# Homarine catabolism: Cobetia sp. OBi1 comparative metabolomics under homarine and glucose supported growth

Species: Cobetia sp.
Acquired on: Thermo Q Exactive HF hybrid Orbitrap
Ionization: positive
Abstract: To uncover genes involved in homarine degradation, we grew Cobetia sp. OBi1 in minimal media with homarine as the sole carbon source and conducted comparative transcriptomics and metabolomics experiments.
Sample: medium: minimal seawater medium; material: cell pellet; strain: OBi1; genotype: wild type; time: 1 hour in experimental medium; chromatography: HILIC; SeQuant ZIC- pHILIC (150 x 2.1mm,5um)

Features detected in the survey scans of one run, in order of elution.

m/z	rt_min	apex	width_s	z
472.001	12.51	7.5e3	9	-
94.053	12.51	7.3e3	27	-
506.015	12.53	1.1e4	20	-
140.959	12.54	2.0e4	62	-
366.109	12.54	9.6e3	26	-
469.938	12.54	9.2e3	25	-
208.935	12.54	8.9e3	21	-
240.918	12.54	8.1e3	20	-
391.961	12.54	7.4e3	17	-
259.951	12.54	7.4e3	12	-
272.970	12.56	3.9e4	119	-
360.150	12.56	3.0e4	26	-
278.903	12.56	2.6e4	20	-
400.888	12.56	2.3e4	17	-
450.019	12.56	2.1e4	17	-
253.008	12.56	1.9e4	20	-
496.018	12.56	1.3e4	15	-
300.977	12.56	1.2e4	17	-
522.089	12.56	1.2e4	9	-
356.881	12.56	9.2e3	15	-
197.008	12.56	9.0e3	21	-
109.102	12.56	8.9e3	18	-
116.144	12.56	8.1e3	32	-
248.053	12.56	8.0e3	15	-
140.107	12.56	7.8e3	26	-
299.943	12.56	7.8e3	13	-
107.967	12.58	1.3e4	37	-
181.015	12.58	1.1e4	27	-
274.991	12.58	1.1e4	17	-
347.044	12.58	9.9e3	5	-
200.968	12.58	8.2e3	19	-
174.113	12.58	8.2e3	14	-
171.138	12.58	7.6e3	11	-
106.053	12.60	1.8e4	6	-
330.986	12.60	1.1e4	20	-
349.055	12.60	9.9e3	16	-
141.047	12.62	1.3e4	92	-
346.041	12.63	7.4e4	13	-
112.051	12.63	7.3e4	18	-
144.928	12.63	4.7e4	77	-
313.996	12.63	3.3e4	67	-
124.041	12.63	3.2e4	33	-
368.023	12.63	1.8e4	13	-
424.018	12.63	1.7e4	12	-
384.026	12.63	1.6e4	12	-
458.025	12.63	8.5e3	19	-
143.049	12.65	1.1e4	19	-
262.140	12.65	9.5e3	10	-
73.085	12.65	8.4e3	25	-
114.559	12.67	7.4e3	23	-
161.129	12.69	1.7e4	72	-
396.916	12.69	8.6e3	15	-
178.993	12.70	6.9e4	11	-
184.027	12.70	3.5e4	10	-
282.035	12.70	2.7e4	22	-
261.037	12.70	2.4e4	12	-
200.975	12.70	1.6e4	13	-
286.249	12.70	1.1e4	86	-
276.156	12.70	1.1e4	11	-
194.967	12.70	9.4e3	7	-
248.088	12.70	8.7e3	11	-
206.010	12.70	8.5e3	9	-
260.053	12.72	7.0e4	15	-
278.064	12.72	5.7e4	14	-
360.996	12.72	4.7e4	14	-
126.055	12.72	3.1e4	26	-
224.032	12.72	2.0e4	18	-
382.978	12.72	1.4e4	16	-
321.004	12.72	1.2e4	11	-
360.012	12.72	9.2e3	19	-
156.102	12.72	7.3e3	14	-
242.043	12.74	2.5e4	15	-
304.162	12.74	9.9e3	14	-
243.027	12.76	5.9e4	14	-
305.001	12.76	3.9e4	13	-
200.032	12.76	2.4e4	19	-
207.006	12.76	2.2e4	12	-
298.903	12.76	8.6e3	14	-
123.081	12.76	7.7e3	26	-
536.166	12.78	8.3e3	11	-
225.016	12.78	7.6e3	8	-
161.092	12.79	7.6e4	5	-
80.948	12.79	3.8e4	6	-
201.135	12.79	2.3e4	6	-
99.067	12.79	1.4e4	10	-
199.127	12.79	1.3e4	6	-
152.057	12.79	1.3e4	7	-
82.945	12.79	1.2e4	15	-
136.087	12.79	1.2e4	11	-
145.097	12.79	9.2e3	13	-
128.082	12.79	9.2e3	53	-
153.077	12.79	7.4e3	6	-
96.045	12.81	9.4e4	9	-
142.080	12.81	9.1e4	6	-
291.069	12.81	8.3e4	8	-
139.052	12.81	5.9e4	8	-
97.992	12.81	5.5e4	70	-
125.038	12.81	4.5e4	132	-
119.061	12.81	3.3e4	8	-
144.079	12.81	3.2e4	7	-
